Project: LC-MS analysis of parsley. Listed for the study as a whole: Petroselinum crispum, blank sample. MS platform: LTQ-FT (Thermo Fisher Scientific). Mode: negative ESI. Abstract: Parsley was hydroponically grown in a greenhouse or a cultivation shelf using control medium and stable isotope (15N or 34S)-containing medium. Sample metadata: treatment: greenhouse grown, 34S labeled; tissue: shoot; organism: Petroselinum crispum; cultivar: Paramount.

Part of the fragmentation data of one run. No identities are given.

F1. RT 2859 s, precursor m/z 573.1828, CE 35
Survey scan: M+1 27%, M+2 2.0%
strong (>30%): 399.1655 417.2019 529.3186
medium (5-30%): 173.0485 241.1531 285.0844 373.0965 555.2158

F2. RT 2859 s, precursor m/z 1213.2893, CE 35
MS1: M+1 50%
strong (>30%): 713.5070 743.5006 751.2368 901.3785 1090.0239
medium (5-30%): 1037.1282 1194.2017

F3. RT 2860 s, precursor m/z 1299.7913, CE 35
strong (>30%): 545.1436 605.1716
medium (5-30%): 648.8674 1281.8971

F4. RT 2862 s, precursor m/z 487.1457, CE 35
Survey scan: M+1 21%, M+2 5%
strong (>30%): 399.0980
medium (5-30%): 417.1618

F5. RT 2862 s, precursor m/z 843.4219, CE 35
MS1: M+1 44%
strong (>30%): 667.4512 799.2744 825.3577
medium (5-30%): 505.4496 649.3395 666.5726 763.4853 783.3151 807.3583 824.6857
weak (<5%): 781.3589

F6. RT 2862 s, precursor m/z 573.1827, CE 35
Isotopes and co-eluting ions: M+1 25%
strong (>30%): 399.1758 417.2153 529.2724
medium (5-30%): 173.1057 241.1232 285.0691 373.1679 400.2149 418.3010 530.2544 555.2147

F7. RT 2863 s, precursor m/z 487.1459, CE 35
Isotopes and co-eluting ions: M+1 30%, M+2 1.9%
strong (>30%): 399.1279
medium (5-30%): 417.1418 441.2310

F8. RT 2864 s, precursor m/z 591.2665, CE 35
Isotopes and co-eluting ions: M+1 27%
strong (>30%): 573.4242
medium (5-30%): 175.0365 415.3568 531.3268 555.3622 572.7742
weak (<5%): 315.2580 485.3021 549.3639

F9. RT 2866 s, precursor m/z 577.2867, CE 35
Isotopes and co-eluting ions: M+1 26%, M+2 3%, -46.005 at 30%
strong (>30%): 269.1770 531.0882
medium (5-30%): 311.3351 341.2430 373.3012 401.2330 403.3143 415.2691 431.2054 439.2103 443.0665 445.3688 499.2371 501.3444 503.3024 517.4572 529.3807 533.0477 535.4769 541.4695 558.2164 559.1520

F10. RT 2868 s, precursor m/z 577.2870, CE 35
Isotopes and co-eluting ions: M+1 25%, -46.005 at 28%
strong (>30%): 268.9860 531.1357 533.0034 559.4583
medium (5-30%): 311.1951 373.4166 401.2975 413.2886 415.2952 420.3735 431.2378 445.3180 487.2304 503.1707 516.4028 517.2375 521.2274 535.2551
weak (<5%): 375.6877 485.2283 499.4631 515.0904

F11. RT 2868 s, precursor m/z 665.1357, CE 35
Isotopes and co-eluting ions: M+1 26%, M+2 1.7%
strong (>30%): 488.2643 489.3455 646.2617 647.1908
medium (5-30%): 403.3315 447.4927 458.2370 459.3422 487.1667 502.5533 503.3425 507.3370 533.3428 602.3540 603.2083 605.4301 618.8242 620.4312 621.3159 628.1700 629.2162 632.4357

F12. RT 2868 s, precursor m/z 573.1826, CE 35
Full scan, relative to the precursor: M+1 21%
strong (>30%): 399.1763 417.1748 529.2016
medium (5-30%): 173.1240 241.1351 285.2628 373.1906 400.2303 418.1882 530.3589 555.2834

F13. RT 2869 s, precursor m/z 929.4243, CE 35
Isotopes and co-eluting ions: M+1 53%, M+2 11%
strong (>30%): 885.5562
medium (5-30%): 456.1058 481.4999 555.5997 565.1545 707.3627 753.6616 797.4058 823.1853 826.9460 881.3129 884.5351 893.8950 911.4705 912.4339
weak (<5%): 615.1065 700.1088

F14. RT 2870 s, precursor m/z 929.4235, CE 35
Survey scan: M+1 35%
strong (>30%): 885.4553
medium (5-30%): 431.3875 449.1750 557.5037 673.0889 753.2276 886.0904 911.3196
weak (<5%): 763.9448 857.3669

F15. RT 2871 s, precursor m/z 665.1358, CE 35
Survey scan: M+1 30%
strong (>30%): 487.3724 488.3331 489.3978 629.2684 646.2746 647.2822
medium (5-30%): 403.2941 447.3159 457.2880 502.2147 507.3458 533.2302 575.4345 585.2966 587.1734 602.1457 603.2951 604.3886 605.3625 620.2632 621.2402 632.2325

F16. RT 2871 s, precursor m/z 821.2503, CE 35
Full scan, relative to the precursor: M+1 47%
strong (>30%): 477.2056
medium (5-30%): 315.0579 659.0878

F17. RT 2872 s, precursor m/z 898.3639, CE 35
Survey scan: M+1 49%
strong (>30%): 880.2671
weak (<5%): 534.1980 850.2337

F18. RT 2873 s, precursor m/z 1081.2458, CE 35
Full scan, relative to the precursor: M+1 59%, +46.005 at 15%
strong (>30%): 573.4169 756.9746 1063.4702
medium (5-30%): 400.0923 485.5839 486.7979 495.2776 519.0671 582.3740 588.4318 615.5984 638.8674 698.2357 891.0216 905.4368 991.4397

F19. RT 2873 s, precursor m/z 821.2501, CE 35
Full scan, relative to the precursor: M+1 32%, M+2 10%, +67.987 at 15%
strong (>30%): 477.1334
medium (5-30%): 315.1015 659.1235
weak (<5%): 803.4252

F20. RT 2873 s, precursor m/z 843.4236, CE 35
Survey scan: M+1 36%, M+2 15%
strong (>30%): 505.3336 667.5439 825.4003
medium (5-30%): 663.4160 666.8392 681.2148 781.4402 783.4160 798.7826 799.3946 807.0417 813.3847 824.7890
weak (<5%): 343.2729 763.3295

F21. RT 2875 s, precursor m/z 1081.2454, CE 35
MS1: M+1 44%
strong (>30%): 441.2671 457.2124 499.1861 507.4928 545.3107 593.3977 650.7416 699.3902 706.4226 979.4438 1037.2905 1049.4160 1062.3379
medium (5-30%): 371.2902 443.1532 486.2813 563.5581 603.6398 919.0999 937.3440 995.3823 1010.5748

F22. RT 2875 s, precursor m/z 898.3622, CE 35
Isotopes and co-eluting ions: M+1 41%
strong (>30%): 880.2229
weak (<5%): 850.2855

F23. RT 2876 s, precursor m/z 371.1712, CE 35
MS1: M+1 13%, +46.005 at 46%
strong (>30%): 311.0592 329.3344 353.2981
medium (5-30%): 113.0510 160.9084 202.8953 281.3136 299.1574 312.2643 327.1597 340.7784
weak (<5%): 219.2019

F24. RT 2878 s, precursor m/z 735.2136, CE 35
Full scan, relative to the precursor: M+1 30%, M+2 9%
strong (>30%): 563.1932
medium (5-30%): 269.0811 545.2865 717.2394
weak (<5%): 591.3253

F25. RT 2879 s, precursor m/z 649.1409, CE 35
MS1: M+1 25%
strong (>30%): 397.1569 605.2591 631.2890
medium (5-30%): 353.1119 355.0569 472.3240 473.3853 478.3884 487.4095 496.1647 512.9087 517.3602 547.2275 565.3358 587.5822 588.6120 613.3400 630.3609
weak (<5%): 439.2217 504.7023 586.9590

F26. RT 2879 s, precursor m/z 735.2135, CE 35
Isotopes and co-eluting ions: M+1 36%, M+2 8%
strong (>30%): 563.1697
medium (5-30%): 269.0530 545.1931 717.2535
weak (<5%): 591.3638

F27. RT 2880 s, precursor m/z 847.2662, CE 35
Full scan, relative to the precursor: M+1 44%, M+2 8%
strong (>30%): 431.2412 671.3585 802.0704 803.2342 828.5224 829.4478
medium (5-30%): 315.2763 447.3246 509.6577 519.2727 545.2470 546.9358 555.4124 563.2158 599.2383 627.4076 642.3879 666.5728 668.3703 670.4190 698.7946 769.4825

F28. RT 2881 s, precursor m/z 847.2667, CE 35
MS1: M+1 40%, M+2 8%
strong (>30%): 803.3748 828.3189 829.3276
medium (5-30%): 431.2043 470.1192 470.8932 508.4824 519.1116 563.2585 665.4390 669.5081 670.2838 671.5964 685.3469 783.9815 785.3977 786.2583 787.0704 802.3618 816.5297 817.4647 824.8226

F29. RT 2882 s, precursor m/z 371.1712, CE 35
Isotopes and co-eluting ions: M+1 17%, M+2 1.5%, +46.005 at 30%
strong (>30%): 311.2863
medium (5-30%): 149.1178 160.9524 203.1323 226.9743 283.2814 293.1917 329.1804 343.2659 353.2528

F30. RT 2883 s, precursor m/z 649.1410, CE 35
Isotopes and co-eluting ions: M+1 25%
strong (>30%): 397.4028 631.2239 632.4344
medium (5-30%): 353.1827 355.2194 398.2375 419.3370 474.4589 478.1840 485.3466 487.2451 496.2337 505.4802 537.0140 587.4116 588.4556 589.2565 605.3881 606.1740 613.2637 614.3645 636.2834

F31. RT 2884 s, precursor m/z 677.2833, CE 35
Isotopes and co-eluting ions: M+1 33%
strong (>30%): 617.3344 659.2621
medium (5-30%): 520.1802 585.2732 627.3625 645.3943

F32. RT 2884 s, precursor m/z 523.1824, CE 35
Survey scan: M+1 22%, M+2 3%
strong (>30%): 163.0349 359.1776
medium (5-30%): 215.0894 257.1706 299.0511 325.1440 343.1718 360.2665 361.3813 381.1677 449.1909 505.1640
weak (<5%): 477.1942 504.2265

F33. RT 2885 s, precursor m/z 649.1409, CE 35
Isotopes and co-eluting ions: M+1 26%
strong (>30%): 315.1012 475.3345
medium (5-30%): 300.1708 397.1287 505.3563 519.2236 591.2626 607.1498 609.2704 632.2939 633.4451 636.3618
weak (<5%): 344.4147 487.3471 489.2670 641.8933

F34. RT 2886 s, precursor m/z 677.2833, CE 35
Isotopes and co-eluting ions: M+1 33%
strong (>30%): 617.2324 659.2202
medium (5-30%): 520.2170 585.2585 627.2781 645.2961
weak (<5%): 644.4483

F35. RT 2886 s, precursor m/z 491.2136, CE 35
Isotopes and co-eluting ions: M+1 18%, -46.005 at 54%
strong (>30%): 311.3308 445.3225 473.4148
medium (5-30%): 175.0688 285.0546 286.1162 287.1479 315.3192 327.1977 329.3370 337.0993 359.3610 373.3229 397.0380 429.2697 431.2781 447.1744 449.1393 476.2971
weak (<5%): 187.1421 344.9317 401.0936

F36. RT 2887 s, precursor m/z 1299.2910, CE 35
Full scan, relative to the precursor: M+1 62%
strong (>30%): 1203.4578 1220.9390

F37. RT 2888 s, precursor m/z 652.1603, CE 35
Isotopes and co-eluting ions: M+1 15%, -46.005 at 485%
strong (>30%): 608.2034
medium (5-30%): 315.0989 316.1877 475.2047 476.2575 505.3719 506.1832 592.3314 610.0338 616.1653 633.3510 634.1899
weak (<5%): 489.0343

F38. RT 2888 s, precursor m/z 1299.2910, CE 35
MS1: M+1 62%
strong (>30%): 605.0641 1257.9998 1268.3184 1282.2147
medium (5-30%): 987.5681 1103.2534 1124.4768 1195.3242

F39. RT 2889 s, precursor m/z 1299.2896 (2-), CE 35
strong (>30%): 647.0215 682.4219 1239.3359 1254.4370 1262.0897

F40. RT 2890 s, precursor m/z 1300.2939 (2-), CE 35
strong (>30%): 721.4069 852.0736 1178.3507 1242.5840 1252.3536 1268.0825 1281.5308 1282.4221

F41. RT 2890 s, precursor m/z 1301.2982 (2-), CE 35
strong (>30%): 605.1087 606.1645
medium (5-30%): 473.0527 545.2023 546.1644 563.2358 564.3347 607.5125 661.4119 692.1509 1210.9126 1211.6047 1215.1135 1255.7678 1267.9534
weak (<5%): 1052.6382 1136.6885 1212.3112

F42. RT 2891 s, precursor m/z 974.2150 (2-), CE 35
strong (>30%): 929.3212 930.3942 955.5906
medium (5-30%): 649.2441 666.0620 679.3578 797.2548 837.4512 937.5609 956.5171 1423.4902
weak (<5%): 367.0522

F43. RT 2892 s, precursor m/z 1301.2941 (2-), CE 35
strong (>30%): 605.1287 606.2181 1278.7079
medium (5-30%): 472.8990 564.0596 594.0165 649.3873 651.0302 693.3194 892.7010 981.0908 1031.4292 1119.1907 1138.8542 1210.9557 1255.5509 1256.2823

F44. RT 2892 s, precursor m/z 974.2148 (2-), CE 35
strong (>30%): 930.3198
medium (5-30%): 956.2471
weak (<5%): 399.7181

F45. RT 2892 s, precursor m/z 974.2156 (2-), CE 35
strong (>30%): 583.0375 798.7802 929.4018 930.3342 955.2740
medium (5-30%): 303.5927 454.2358 505.2144 600.5314 797.4146

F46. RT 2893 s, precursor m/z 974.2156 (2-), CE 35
strong (>30%): 607.3386 799.5261 914.1932 930.2036 957.4413
medium (5-30%): 614.9124 625.4536 912.0746 942.3603

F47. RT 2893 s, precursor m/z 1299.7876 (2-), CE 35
strong (>30%): 605.2029
medium (5-30%): 563.2860 648.8525 1254.9883
weak (<5%): 473.1510

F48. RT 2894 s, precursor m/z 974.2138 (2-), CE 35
strong (>30%): 895.6210 930.3839
medium (5-30%): 534.2717 556.2145 575.2650 667.6476 932.2067

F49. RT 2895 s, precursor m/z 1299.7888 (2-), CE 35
strong (>30%): 605.2607
medium (5-30%): 473.1350 648.8445 1210.6310

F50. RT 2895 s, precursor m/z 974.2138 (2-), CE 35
strong (>30%): 625.4206
medium (5-30%): 588.8392 738.5243 853.2024 875.1403

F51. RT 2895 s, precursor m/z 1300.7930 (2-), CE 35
strong (>30%): 605.1816 606.1651
medium (5-30%): 648.8444 1211.7363 1255.7544

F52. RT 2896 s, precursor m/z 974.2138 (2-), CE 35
strong (>30%): 607.2460 625.2070 799.4137
medium (5-30%): 375.5981 475.2748 957.3184

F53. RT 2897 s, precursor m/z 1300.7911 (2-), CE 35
strong (>30%): 605.1720 606.1481
medium (5-30%): 648.8607
weak (<5%): 1210.8522 1255.8062

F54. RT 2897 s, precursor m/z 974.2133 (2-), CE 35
strong (>30%): 540.9346 608.1541 813.6482

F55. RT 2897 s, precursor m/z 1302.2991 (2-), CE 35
strong (>30%): 606.2440 607.2783
medium (5-30%): 473.0152 605.3911 648.7173 791.4197 1256.9153 1257.9076 1279.4094 1280.8313
weak (<5%): 565.0422

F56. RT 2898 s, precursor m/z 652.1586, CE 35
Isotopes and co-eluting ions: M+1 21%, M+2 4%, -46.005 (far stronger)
strong (>30%): 475.2417 476.2730
medium (5-30%): 608.2482
weak (<5%): 472.2469 578.5565 621.4613

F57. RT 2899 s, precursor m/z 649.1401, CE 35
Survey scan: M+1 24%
strong (>30%): 475.3929
medium (5-30%): 607.3986 633.4113
weak (<5%): 519.6588

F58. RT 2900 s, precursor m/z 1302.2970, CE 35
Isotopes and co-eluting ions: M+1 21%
strong (>30%): 474.1210 605.4208 606.2271 607.1505 1279.6709
medium (5-30%): 608.1801 1273.9456

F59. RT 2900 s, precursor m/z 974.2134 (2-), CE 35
strong (>30%): 743.9001

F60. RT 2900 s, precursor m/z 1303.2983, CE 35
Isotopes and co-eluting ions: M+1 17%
strong (>30%): 606.2822
